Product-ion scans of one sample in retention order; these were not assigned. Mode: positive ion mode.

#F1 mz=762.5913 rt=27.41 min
183.9763 100
185.0184 17
186.0363 10
397.4487 4
577.6199 43
611.4351 5
621.5911 7
640.0912 5
699.9597 8
702.3856 8
731.8204 6
740.2903 5
744.9293 8
745.7653 8

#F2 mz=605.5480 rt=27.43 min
137.1540 24
249.2062 32
460.3784 24
478.1927 26
519.1987 26
531.6921 59
545.4453 67
547.3332 59
564.3590 24
567.9324 32
577.6020 31
587.5242 100
588.4651 45
592.8409 38

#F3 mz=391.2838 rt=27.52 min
113.1149 18
133.0712 1
148.9607 91
167.0747 23
261.2117 7
279.1606 100
285.3074 3
286.2400 2
309.7398 1
333.0866 2
349.2653 4
373.3705 15
374.3135 2
383.1421 2

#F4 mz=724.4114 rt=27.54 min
216.1323 11
361.3136 21
364.3217 100
465.4374 10
468.2503 12
489.4535 10
574.8498 15
599.5942 14
600.6178 21
617.3925 21
626.6807 10
697.7709 12
706.7367 32
707.8181 21

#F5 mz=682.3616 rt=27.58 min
221.1382 16
339.2414 16
370.2498 10
378.3616 11
467.3451 9
497.4943 14
508.8464 10
582.0388 17
597.0676 21
617.4595 10
634.8323 9
649.1545 9
665.5944 100
673.7852 48

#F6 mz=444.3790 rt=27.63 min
242.9248 15
263.0582 17
311.3174 56
325.2785 45
332.0427 13
344.3597 17
384.2542 46
385.2810 32
392.2101 18
403.0524 27
409.1905 12
413.8672 24
427.3617 100
429.2433 79

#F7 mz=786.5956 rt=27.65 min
183.9431 97
311.2904 82
353.3211 2
355.2985 3
443.5064 6
487.4037 3
504.4493 2
601.6357 7
701.5524 3
711.3041 3
725.6099 2
727.5919 3
768.6422 13
769.6658 100

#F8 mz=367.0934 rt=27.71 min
131.1223 7
197.1839 8
207.1915 7
255.3218 7
257.1631 11
264.8746 12
307.1566 20
309.1444 89
311.3810 8
321.3071 13
332.3875 9
340.2208 29
349.3436 100
350.2501 9

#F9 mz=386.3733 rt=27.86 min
256.2168 18
265.1905 10
283.2844 10
325.3601 24
326.2000 27
327.3286 100
328.1338 14
329.0430 8
341.3968 9
342.8903 8
344.3610 34
368.2719 76
369.3092 46
378.2156 20

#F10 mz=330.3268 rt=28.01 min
99.1018 2
130.1273 3
148.1221 1
230.2296 2
248.1924 2
253.2436 4
254.1481 2
255.0426 5
269.3243 3
270.2484 31
272.2422 6
312.2526 21
313.3591 100
314.1786 2

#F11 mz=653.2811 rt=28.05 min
99.0261 3
147.1168 2
255.0238 1
273.0348 1
311.0868 1
329.0973 15
353.0010 3
385.1598 4
409.0634 16
465.1265 1
485.0952 4
541.1571 55
597.2199 100
653.2829 44

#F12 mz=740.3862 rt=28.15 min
183.9726 14
415.3882 20
467.4381 14
504.9635 18
533.1943 34
575.2366 33
586.3561 16
599.6970 100
655.8748 17
681.7595 44
702.9634 31
722.0197 20
722.6911 22
723.5980 56

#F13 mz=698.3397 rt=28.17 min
311.2972 63
443.4019 3
593.6136 1
599.6857 1
637.6774 1
653.3696 25
680.3040 3
681.5797 100

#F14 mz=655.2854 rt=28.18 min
99.0260 2
329.0972 4
330.1000 5
331.0931 7
409.0629 4
410.0663 6
411.0616 9
487.0929 3
541.1589 2
542.1606 16
543.1579 45
598.2222 18
599.2214 100
655.2848 50

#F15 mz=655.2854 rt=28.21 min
331.1352 2
386.2329 1
387.2157 2
542.2676 3
543.2628 10
597.5791 1
598.4030 15
599.3523 100

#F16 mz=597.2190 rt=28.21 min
99.0260 10
147.1167 3
175.0154 1
197.0031 1
239.0468 1
255.0237 3
273.0342 3
311.0865 2
329.0970 25
353.0007 9
409.0630 23
485.0944 13
541.1566 100
597.2194 83

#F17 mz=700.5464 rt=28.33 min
133.0859 13
134.0895 3
177.1117 3
184.0727 2
311.2944 78
312.1760 1
312.2979 100
313.3009 58
337.2753 2
553.1385 1
598.2226 2
599.2237 4
620.1104 1
655.2836 8

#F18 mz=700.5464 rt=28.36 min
311.3743 21
312.3469 25
577.6834 1
595.6296 2
639.7700 2
654.3586 1
655.4894 12
681.4890 1
682.7266 9
683.6569 100

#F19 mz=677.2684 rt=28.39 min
184.0731 1
303.6832 1
407.1423 5
408.1450 9
409.1407 10
433.6977 1
677.2663 100

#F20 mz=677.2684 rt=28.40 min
407.2705 30
408.1723 57
409.1704 100
410.2858 15
524.3698 3
577.8362 3
612.8849 2
616.1748 3
617.5485 3
619.5447 3
620.1961 2
644.3065 3
659.5623 7
661.5606 5

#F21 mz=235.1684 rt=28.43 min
81.0877 4
118.1207 100
118.9652 12
127.1143 7
131.0072 7
134.9573 9
145.1855 11
147.1093 2
160.9829 7
177.0568 13
179.1012 8
189.1123 7
192.8781 4
217.2325 58

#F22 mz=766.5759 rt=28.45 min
184.0046 100
526.4716 19
623.8490 5
625.6276 23
668.7139 14
669.7082 8
682.7600 6
699.7883 8
707.5630 57
723.5574 7
727.7548 5
729.3323 5
749.4385 26
757.6852 7

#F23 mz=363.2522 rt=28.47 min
89.0414 16
99.0950 26
123.1009 11
149.0127 11
175.1961 9
195.1114 22
234.1127 9
247.1808 53
303.1031 9
305.3095 17
307.1302 10
327.3883 19
345.2872 100
346.3162 35

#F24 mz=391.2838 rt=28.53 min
71.1035 13
113.1070 22
148.9762 100
149.8811 4
159.1727 2
167.0781 25
195.2226 2
235.2696 2
261.0968 7
279.2306 83
330.9996 4
333.2146 2
367.9702 3
374.4103 3

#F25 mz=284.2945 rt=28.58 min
172.8064 1
268.0560 1
284.2943 100

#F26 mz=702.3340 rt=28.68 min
364.3888 25
383.3009 7
427.4295 6
503.3509 6
574.0096 7
596.8540 7
609.5812 8
623.0429 7
630.8855 9
635.4677 13
659.2441 7
666.2285 7
684.6516 39
685.4556 100

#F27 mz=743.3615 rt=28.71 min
183.9808 100
185.0722 6
340.2032 5
480.4540 5
503.5649 5
603.7012 38
659.4374 5
670.2953 4
684.6368 8
685.4794 8
716.5496 5
726.4540 12
727.4999 16
728.4728 4

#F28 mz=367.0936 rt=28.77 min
135.0590 7
191.2169 7
227.1605 16
255.1561 7
283.2991 12
293.2848 25
307.3345 15
309.1770 100
311.2606 18
339.3626 38
340.1155 32
348.6537 11
349.3607 72
350.2324 7

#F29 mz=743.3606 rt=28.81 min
184.0014 100
185.1164 17
356.3502 5
424.4083 6
487.4421 4
503.6026 4
602.6266 6
619.7185 6
624.4947 5
645.6267 9
683.7470 15
684.5676 5
702.5620 7
725.7599 15

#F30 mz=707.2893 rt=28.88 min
184.0730 16
185.0769 1
197.0029 7
323.1389 1
385.1588 10
386.1630 1
393.1691 1
423.1911 1
439.1699 2
521.8005 1
536.3506 1
546.0770 1
661.9618 1
707.2894 100

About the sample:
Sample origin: Papio anubis
MS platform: LTQ Orbitrap Velos (Thermo Scientific)
Material: fetal cardiac tissue
Title: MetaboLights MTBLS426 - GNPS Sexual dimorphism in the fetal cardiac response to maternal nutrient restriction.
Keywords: Papio anubis
Repository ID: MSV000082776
